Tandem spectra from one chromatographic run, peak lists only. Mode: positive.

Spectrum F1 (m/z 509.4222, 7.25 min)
{"peaks": {"71.0894": 3, "85.1050": 6, "87.0455": 3, "89.0630": 25, "111.1237": 2, "127.1512": 2, "133.0900": 32, "134.0916": 4, "163.0337": 2, "177.1190": 18, "251.0880": 2, "283.1825": 3, "287.1586": 2, "289.1734": 5, "327.2128": 4, "333.1928": 3, "340.2293": 2, "362.2415": 6, "377.2155": 3, "419.2347": 2, "465.4008": 2, "507.3462": 100}}

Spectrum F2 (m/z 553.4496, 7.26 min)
{"peaks": {"71.0875": 8, "85.1048": 19, "87.0489": 5, "89.0627": 48, "90.0664": 5, "97.1044": 5, "99.1205": 6, "107.0732": 5, "133.0896": 99, "134.0946": 6, "144.0818": 10, "166.0938": 5, "177.1161": 33, "221.1434": 7, "289.1749": 5, "327.2179": 9, "333.1963": 8, "371.2424": 9, "384.2546": 8, "406.2651": 5, "509.4279": 9, "551.3742": 100}}

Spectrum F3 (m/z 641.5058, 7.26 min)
{"peaks": {"85.1048": 14, "87.0469": 8, "89.0633": 68, "90.0686": 6, "111.1192": 6, "117.0948": 6, "127.1519": 5, "131.0735": 5, "133.0896": 100, "134.0934": 8, "177.1175": 48, "183.2177": 7, "221.1476": 9, "227.2432": 4, "315.3033": 7, "327.2132": 5, "340.2322": 7, "362.2455": 4, "459.2924": 8, "638.4224": 6, "639.4341": 30, "641.5059": 6}}

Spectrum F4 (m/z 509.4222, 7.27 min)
{"peaks": {"71.0883": 6, "85.1051": 14, "87.0485": 9, "89.0629": 63, "111.1207": 9, "127.1491": 5, "133.0898": 80, "134.0946": 5, "144.0834": 5, "177.1178": 35, "221.1454": 6, "239.1551": 4, "283.1847": 6, "289.1727": 9, "296.1983": 4, "327.2111": 8, "333.1990": 16, "340.2249": 5, "362.2425": 6, "413.3001": 5, "419.2433": 4, "507.3465": 100}}

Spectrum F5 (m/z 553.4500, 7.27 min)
{"peaks": {"71.0865": 5, "85.1043": 13, "89.0633": 61, "90.0651": 5, "117.0975": 5, "133.0908": 100, "134.0935": 6, "144.0810": 5, "177.1175": 43, "178.1221": 5, "221.1449": 5, "289.1699": 4, "318.2110": 6, "327.2104": 9, "333.1975": 10, "371.2379": 7, "384.2533": 5, "406.2687": 5, "509.4308": 4, "527.3351": 5, "551.3749": 50, "553.4484": 8}}

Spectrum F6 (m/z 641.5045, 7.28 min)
{"peaks": {"71.0895": 5, "85.1042": 11, "89.0630": 46, "99.1197": 3, "111.1213": 4, "113.1355": 5, "117.0954": 6, "127.1507": 6, "133.0903": 100, "134.0935": 7, "177.1173": 42, "178.1226": 6, "183.2161": 5, "221.1460": 10, "227.2449": 3, "271.2735": 6, "315.2963": 4, "327.2178": 4, "340.2268": 3, "415.2688": 3, "459.2956": 5, "639.4270": 14}}

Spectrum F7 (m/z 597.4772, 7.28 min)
{"peaks": {"71.0886": 5, "85.1029": 9, "89.0629": 56, "99.1197": 5, "111.1194": 7, "113.1357": 8, "117.0947": 7, "127.1526": 6, "131.0729": 4, "133.0898": 100, "134.0927": 7, "149.0646": 4, "177.1178": 43, "221.1473": 8, "233.0876": 8, "311.2689": 5, "315.2981": 4, "381.1061": 8, "415.2626": 7, "479.1912": 4, "553.4482": 5, "595.3995": 18}}

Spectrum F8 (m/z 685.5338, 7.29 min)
{"peaks": {"71.0906": 5, "85.1054": 12, "89.0630": 45, "99.1201": 5, "111.1224": 4, "113.1357": 5, "117.0959": 9, "127.1525": 7, "131.0746": 4, "133.0901": 100, "134.0939": 4, "177.1177": 45, "178.1206": 8, "183.2158": 6, "221.1431": 9, "227.2420": 5, "271.2678": 6, "315.3011": 5, "355.2925": 8, "406.2669": 5, "683.4533": 13, "685.5287": 4}}

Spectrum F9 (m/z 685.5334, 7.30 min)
{"peaks": {"71.0888": 5, "85.1034": 13, "87.0470": 4, "89.0631": 38, "99.1213": 5, "111.1206": 6, "113.1363": 10, "117.0952": 6, "133.0898": 100, "134.0933": 9, "177.1181": 46, "183.2170": 10, "221.1466": 11, "227.2441": 7, "265.1732": 4, "271.2711": 5, "315.3000": 9, "355.2944": 11, "450.3043": 6, "503.3244": 6, "682.4679": 6, "683.4389": 7}}

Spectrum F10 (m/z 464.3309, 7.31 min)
{"peaks": {"71.0894": 6, "85.1030": 25, "87.0475": 8, "89.0627": 67, "111.1204": 7, "133.0901": 100, "134.0958": 9, "144.0827": 8, "177.1177": 27, "195.1303": 6, "223.0070": 7, "252.1767": 6, "283.1831": 15, "289.1702": 14, "318.2180": 6, "333.2001": 10, "377.2251": 12, "415.1975": 6, "419.2404": 7, "433.2975": 6, "461.3075": 6, "462.3043": 6}}

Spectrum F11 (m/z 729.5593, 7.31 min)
{"peaks": {"85.1037": 10, "89.0633": 40, "117.0938": 10, "127.1530": 5, "131.0744": 5, "133.0902": 100, "134.0924": 5, "161.1227": 5, "175.1003": 5, "177.1176": 52, "183.2164": 15, "221.1437": 8, "227.1371": 5, "315.2993": 7, "415.2506": 5, "428.7922": 4, "494.3251": 5, "663.4955": 5, "680.4598": 5, "726.4963": 5, "727.4825": 5, "729.5504": 7}}

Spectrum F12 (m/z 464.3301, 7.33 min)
{"peaks": {"85.1039": 11, "89.0636": 76, "109.1050": 5, "113.1366": 8, "117.0915": 5, "133.0896": 100, "134.0944": 8, "177.1178": 32, "207.0604": 5, "221.1387": 5, "239.1587": 8, "283.1808": 18, "289.1758": 6, "296.2014": 7, "318.2157": 8, "333.1985": 11, "375.2145": 5, "377.2250": 11, "415.1961": 5, "419.2384": 5, "421.3622": 5, "433.2092": 8}}

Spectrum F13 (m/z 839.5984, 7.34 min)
{"peaks": {"133.0901": 1, "839.5980": 100}}

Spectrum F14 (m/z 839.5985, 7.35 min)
{"peaks": {"133.0894": 1, "839.5986": 100}}

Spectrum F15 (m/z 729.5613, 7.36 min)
{"peaks": {"71.0899": 5, "85.1045": 8, "87.0472": 7, "89.0634": 45, "99.1213": 4, "113.1369": 5, "117.0947": 9, "127.1524": 6, "131.0742": 7, "133.0898": 100, "134.0940": 7, "175.1017": 6, "177.1177": 52, "178.1212": 5, "183.2166": 13, "221.1451": 6, "227.2421": 5, "265.1717": 4, "271.2718": 8, "315.2965": 6, "726.4921": 5, "729.5529": 6}}

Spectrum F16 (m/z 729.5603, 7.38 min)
{"peaks": {"71.0900": 4, "85.1040": 5, "87.0485": 6, "89.0633": 47, "113.1359": 5, "117.0943": 8, "127.1521": 10, "131.0737": 5, "133.0896": 100, "134.0917": 8, "141.1680": 5, "177.1176": 47, "178.1231": 4, "183.2169": 14, "221.1435": 10, "227.2423": 5, "271.2710": 8, "315.2977": 6, "384.2590": 4, "547.3505": 4, "695.4239": 4, "726.4952": 4}}

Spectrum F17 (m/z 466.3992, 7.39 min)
{"peaks": {"71.0870": 16, "85.1049": 20, "89.0627": 60, "99.1217": 11, "111.1227": 7, "113.1368": 8, "125.1409": 5, "133.0897": 100, "177.1173": 25, "183.2193": 6, "195.1249": 10, "239.1582": 7, "283.1831": 19, "284.1949": 4, "289.1724": 7, "296.2027": 4, "318.2155": 22, "318.7181": 5, "333.1956": 13, "377.2344": 5, "431.2555": 5, "463.3206": 8}}

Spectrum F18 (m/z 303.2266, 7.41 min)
{"peaks": {"71.0165": 23, "89.0266": 100, "99.0132": 8, "117.0223": 8, "145.0895": 28, "146.0943": 4, "167.0660": 4, "249.0397": 4}}

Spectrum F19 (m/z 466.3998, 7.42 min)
{"peaks": {"71.0903": 5, "85.1052": 16, "89.0627": 95, "107.0740": 8, "127.1546": 6, "133.0893": 100, "134.0944": 10, "152.9988": 10, "177.1182": 46, "180.9957": 37, "195.1269": 6, "199.0069": 6, "239.1538": 7, "252.1776": 13, "283.1811": 13, "289.1718": 12, "293.1245": 6, "296.2041": 6, "318.2152": 22, "333.2011": 15, "377.2267": 12, "463.3168": 7}}

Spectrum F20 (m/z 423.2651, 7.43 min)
{"peaks": {"134.9883": 10, "152.9995": 46, "162.9841": 34, "180.9952": 100, "181.9987": 4, "199.0065": 15, "237.0602": 5}}

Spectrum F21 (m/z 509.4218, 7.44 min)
{"peaks": {"71.0899": 5, "83.0884": 4, "85.1047": 15, "89.0635": 63, "90.0661": 4, "99.1202": 5, "111.1217": 4, "113.1363": 7, "127.1516": 7, "133.0900": 100, "134.0910": 6, "177.1181": 33, "183.2169": 8, "274.1840": 6, "283.1879": 5, "296.2019": 91, "296.7057": 28, "297.2045": 6, "327.2097": 12, "367.0948": 4, "441.1650": 5, "507.3282": 4}}

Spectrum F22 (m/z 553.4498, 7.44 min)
{"peaks": {"71.0895": 8, "85.1044": 15, "87.0477": 4, "89.0631": 65, "99.1196": 5, "113.1373": 4, "117.0938": 5, "127.1532": 8, "133.0899": 100, "134.0948": 5, "141.1696": 3, "177.1173": 35, "178.1200": 6, "183.2159": 11, "221.1458": 6, "296.2031": 5, "318.2159": 5, "327.2112": 6, "340.2298": 57, "340.7317": 17, "341.2325": 4, "371.2429": 9}}

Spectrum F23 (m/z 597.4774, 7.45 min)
{"peaks": {"85.1055": 13, "87.0465": 4, "89.0632": 51, "90.0666": 4, "99.1200": 5, "113.1367": 6, "117.0960": 6, "125.1359": 4, "127.1510": 5, "133.0901": 100, "134.0952": 4, "177.1178": 42, "178.1217": 5, "183.2156": 14, "221.1460": 6, "271.2736": 4, "281.2576": 6, "299.2675": 4, "340.2309": 4, "384.2574": 31, "384.7595": 16, "385.2628": 4}}

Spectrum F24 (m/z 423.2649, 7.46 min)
{"peaks": {"134.9882": 12, "152.9995": 51, "162.9841": 36, "180.9953": 100, "181.9986": 5, "199.0067": 17, "237.0596": 4}}

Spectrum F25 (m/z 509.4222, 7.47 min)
{"peaks": {"71.0873": 4, "85.1043": 17, "89.0630": 67, "90.0684": 5, "99.1212": 4, "111.1214": 4, "113.1380": 4, "127.1506": 5, "133.0901": 100, "134.0947": 8, "177.1180": 31, "183.2147": 7, "205.0980": 6, "274.1891": 8, "283.1862": 6, "296.2021": 55, "296.7048": 20, "318.2224": 4, "327.2085": 13, "328.2096": 4, "441.1751": 6, "507.3296": 11}}

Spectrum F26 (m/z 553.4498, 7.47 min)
{"peaks": {"71.0900": 7, "85.1044": 13, "89.0631": 55, "90.0671": 5, "107.0742": 5, "111.1219": 4, "113.1361": 7, "117.0952": 5, "127.1523": 7, "133.0893": 100, "134.0927": 6, "141.1669": 5, "177.1184": 41, "178.1229": 4, "183.2169": 11, "221.1459": 6, "327.2096": 6, "340.2306": 29, "340.7326": 11, "371.2396": 7, "509.4232": 4, "551.3775": 4}}

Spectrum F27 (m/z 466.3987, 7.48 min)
{"peaks": {"71.0899": 8, "85.1043": 23, "89.0633": 100, "111.1201": 4, "133.0900": 94, "134.0928": 9, "134.9884": 5, "152.9994": 12, "161.0708": 10, "162.9843": 8, "177.1174": 34, "180.9949": 64, "183.2159": 8, "195.1277": 7, "199.0063": 17, "237.0613": 8, "239.1567": 7, "252.1756": 22, "283.1850": 8, "296.2028": 4, "318.2128": 5, "321.1344": 5}}

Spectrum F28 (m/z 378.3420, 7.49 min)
{"peaks": {"69.0728": 5, "71.0885": 19, "85.1048": 20, "89.0628": 100, "90.0667": 7, "107.0723": 7, "117.0739": 6, "133.0904": 80, "134.0947": 7, "139.0566": 7, "147.1211": 10, "151.1026": 11, "159.1199": 5, "171.1186": 6, "177.1171": 13, "195.1278": 35, "196.1322": 6, "199.1524": 6, "230.1599": 13, "231.1625": 5, "277.1043": 7}}

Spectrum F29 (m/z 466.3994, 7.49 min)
{"peaks": {"71.0886": 8, "85.1043": 17, "89.0632": 74, "97.1053": 4, "107.0728": 6, "133.0897": 100, "134.0936": 9, "135.1218": 5, "152.9998": 4, "161.0703": 8, "162.9849": 10, "177.1185": 37, "180.9944": 38, "183.2180": 7, "195.1264": 6, "199.0054": 10, "237.0577": 5, "239.1569": 8, "252.1750": 27, "277.1057": 5, "283.1860": 11, "289.1680": 4}}

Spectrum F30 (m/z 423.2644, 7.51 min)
{"peaks": {"89.0630": 3, "133.0898": 3, "134.9878": 13, "152.9994": 51, "162.9839": 35, "163.9876": 2, "180.9949": 100, "181.9985": 5, "199.0065": 18, "237.0592": 4}}

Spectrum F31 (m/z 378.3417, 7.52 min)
{"peaks": {"85.1033": 22, "89.0633": 100, "90.0671": 6, "131.0896": 5, "133.0899": 49, "134.0931": 13, "147.1178": 8, "151.1003": 17, "177.1161": 8, "195.1288": 48, "230.1629": 16}}

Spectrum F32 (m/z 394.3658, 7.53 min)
{"peaks": {"85.1036": 38, "89.0611": 53, "97.1037": 12, "133.0884": 70, "145.1086": 17, "151.0993": 27, "160.1282": 12, "177.1210": 22, "195.1269": 100, "196.1267": 12, "230.1586": 12, "377.3262": 14}}

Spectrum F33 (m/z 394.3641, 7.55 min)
{"peaks": {"71.0905": 24, "85.1059": 27, "89.0634": 91, "109.1051": 21, "133.0888": 100, "151.1027": 38, "157.1026": 15, "159.1199": 20, "177.1188": 20, "195.1281": 83, "213.1695": 15, "230.1571": 38, "391.2686": 15}}

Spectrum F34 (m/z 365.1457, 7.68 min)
{"peaks": {"116.9756": 5, "142.9427": 7, "189.0053": 6, "243.1070": 7, "365.1462": 100}}

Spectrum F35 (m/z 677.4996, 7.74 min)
{"peaks": {"337.1139": 9, "338.1177": 2, "355.2963": 1, "365.1451": 22, "366.1509": 4, "631.4044": 1, "632.4128": 1, "675.4442": 1, "675.4760": 1, "677.4993": 100}}

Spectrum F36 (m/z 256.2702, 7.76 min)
{"peaks": {"88.0779": 9, "102.0927": 12, "116.1107": 4, "130.1249": 2, "144.1385": 4, "256.2697": 100}}

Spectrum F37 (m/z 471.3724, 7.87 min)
{"peaks": {"121.0672": 2, "123.1183": 2, "232.1609": 2, "367.3093": 2, "383.3439": 3, "409.3185": 4, "425.3457": 3, "453.3471": 12, "454.3499": 4, "455.3607": 2, "469.3413": 4, "471.3766": 100}}

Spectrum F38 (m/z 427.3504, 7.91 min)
{"peaks": {"125.0975": 4, "151.0776": 4, "179.0746": 4, "199.1444": 3, "225.0786": 6, "311.3022": 2, "425.3327": 3, "427.3499": 100}}

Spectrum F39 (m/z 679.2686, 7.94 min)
{"peaks": {"133.0908": 2, "337.1120": 52, "338.1157": 9, "339.1195": 2, "365.1452": 100, "366.1497": 27, "367.1539": 3, "677.4965": 56}}

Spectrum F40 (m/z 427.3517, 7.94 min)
{"peaks": {"119.0882": 2, "145.1052": 3, "151.0788": 4, "179.0752": 5, "197.0817": 3, "211.1533": 3, "225.0796": 7, "311.2993": 3, "353.2907": 2, "381.3260": 12, "382.3286": 4, "411.3720": 3, "425.3465": 4, "427.3488": 100}}

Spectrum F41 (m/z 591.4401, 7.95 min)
{"peaks": {"411.3725": 100, "412.3758": 33, "413.3787": 5, "429.3842": 4, "589.4440": 25}}

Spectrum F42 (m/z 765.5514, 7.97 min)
{"peaks": {"227.1343": 2, "337.1101": 7, "338.1175": 2, "365.1418": 2, "449.3137": 29, "450.3200": 13, "451.2795": 6, "451.3269": 3, "762.5113": 4, "763.5059": 5, "765.5524": 100}}

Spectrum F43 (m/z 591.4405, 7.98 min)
{"peaks": {"411.3718": 100, "412.3753": 27, "413.3795": 4, "429.3826": 4, "589.4431": 34}}

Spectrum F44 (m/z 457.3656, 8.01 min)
{"peaks": {"121.1035": 2, "133.1008": 2, "159.1209": 1, "161.1360": 2, "173.1365": 2, "175.1509": 4, "187.1521": 2, "193.1625": 2, "215.1461": 3, "245.2308": 1, "283.2109": 2, "403.3437": 3, "419.3449": 2, "421.3568": 21, "422.3605": 8, "437.3518": 10, "438.3599": 3, "439.3661": 9, "440.3688": 4, "455.3630": 67, "457.3612": 100}}

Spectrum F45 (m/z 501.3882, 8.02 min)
{"peaks": {"121.0689": 1, "499.3227": 2, "499.3805": 5, "501.3897": 100}}

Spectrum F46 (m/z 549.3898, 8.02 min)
{"peaks": {"337.1090": 6, "545.4119": 3, "546.4189": 65, "547.3751": 12, "547.4198": 17, "549.3885": 100}}

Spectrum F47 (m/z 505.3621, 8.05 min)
{"peaks": {"111.0444": 1, "337.1697": 2, "377.2040": 2, "502.3917": 61, "503.3472": 5, "503.3940": 20, "505.3621": 100}}

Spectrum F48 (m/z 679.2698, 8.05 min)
{"peaks": {"337.1123": 46, "338.1162": 9, "365.1443": 100, "366.1482": 24, "367.1511": 3, "677.4979": 48}}

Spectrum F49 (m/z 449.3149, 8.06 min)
{"peaks": {"417.3495": 2, "447.3217": 5, "449.3123": 100}}

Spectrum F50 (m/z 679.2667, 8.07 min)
{"peaks": {"337.1115": 46, "338.1167": 12, "365.1445": 100, "366.1473": 22, "367.1510": 3, "514.4208": 3, "677.2517": 3, "677.4958": 39}}

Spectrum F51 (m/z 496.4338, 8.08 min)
{"peaks": {"89.0615": 23, "133.0900": 22, "177.1181": 20, "365.2010": 79, "385.1519": 44, "393.1980": 20, "439.2044": 25, "441.2216": 99, "493.3462": 100, "494.3554": 40, "494.5785": 33}}

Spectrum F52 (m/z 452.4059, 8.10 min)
{"peaks": {"133.1007": 9, "135.1189": 8, "239.1525": 9, "307.2738": 9, "389.3495": 8, "417.3438": 11, "449.3139": 100, "450.2524": 8, "450.3143": 45}}

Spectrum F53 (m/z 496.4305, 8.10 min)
{"peaks": {"89.0619": 13, "133.0880": 11, "283.1844": 10, "365.2050": 29, "439.2060": 18, "441.2216": 34, "493.3415": 100, "494.3435": 63, "494.5776": 23}}

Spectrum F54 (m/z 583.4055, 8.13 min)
{"peaks": {"97.1038": 3, "103.0779": 2, "133.0872": 4, "267.1594": 3, "447.3076": 2, "483.3715": 3, "558.0338": 2, "580.3743": 3, "581.3825": 4, "583.4070": 100}}

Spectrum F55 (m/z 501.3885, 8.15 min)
{"peaks": {"442.2180": 2, "498.2815": 4, "499.2909": 3, "499.3733": 4, "501.3871": 100}}

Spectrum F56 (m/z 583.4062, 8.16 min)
{"peaks": {"89.0635": 2, "239.2401": 2, "262.9971": 3, "267.1646": 3, "337.1130": 3, "483.3757": 5, "580.4251": 3, "581.3647": 3, "581.4117": 3, "583.4073": 100}}

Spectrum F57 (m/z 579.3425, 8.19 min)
{"peaks": {"152.9971": 6, "162.9827": 8, "180.9931": 41, "191.0138": 3, "199.0050": 8, "216.9935": 7, "219.0090": 7, "235.0053": 33, "236.0089": 2, "237.0565": 9, "244.9896": 21, "263.0005": 100, "264.0045": 9, "265.0073": 2, "281.0117": 5, "291.0684": 4, "293.1209": 4, "319.0658": 15, "337.0756": 3, "375.1279": 5, "393.1392": 5, "449.2017": 7}}

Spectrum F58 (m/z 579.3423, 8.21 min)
{"peaks": {"152.9978": 6, "162.9818": 8, "180.9933": 46, "191.0135": 3, "199.0039": 9, "216.9939": 6, "219.0088": 9, "235.0048": 37, "236.0078": 3, "237.0567": 9, "244.9889": 21, "263.0001": 100, "264.0038": 10, "275.0701": 3, "281.0101": 4, "291.0674": 4, "293.1225": 4, "319.0644": 14, "337.0753": 3, "375.1277": 6, "393.1383": 4, "449.2038": 7}}

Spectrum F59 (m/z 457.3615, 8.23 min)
{"peaks": {"107.0903": 2, "121.1041": 2, "127.0419": 7, "133.1028": 3, "149.0618": 2, "153.0207": 6, "169.0174": 3, "171.0256": 2, "199.0282": 17, "217.0404": 2, "340.2946": 2, "437.3555": 3, "455.3391": 3, "457.3605": 100}}

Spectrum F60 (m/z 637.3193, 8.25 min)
{"peaks": {"147.1183": 7, "239.0507": 5, "295.1131": 2, "325.2056": 4, "337.0306": 24, "337.1114": 5, "338.0372": 4, "393.0955": 36, "394.0985": 6, "469.1258": 5, "525.1907": 33, "526.1945": 10, "581.2558": 100, "582.2589": 35, "583.2609": 8, "637.3192": 42}}

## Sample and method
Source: Homo sapiens
Mass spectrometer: maXis
Preparation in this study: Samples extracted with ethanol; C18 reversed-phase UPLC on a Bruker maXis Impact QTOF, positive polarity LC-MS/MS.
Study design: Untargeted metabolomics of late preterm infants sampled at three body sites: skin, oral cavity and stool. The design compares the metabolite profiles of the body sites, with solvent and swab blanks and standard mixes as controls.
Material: skin swab
Clinical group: healthy late preterm infant
Method: C18 RP-UPLC maXis Impact positive mode
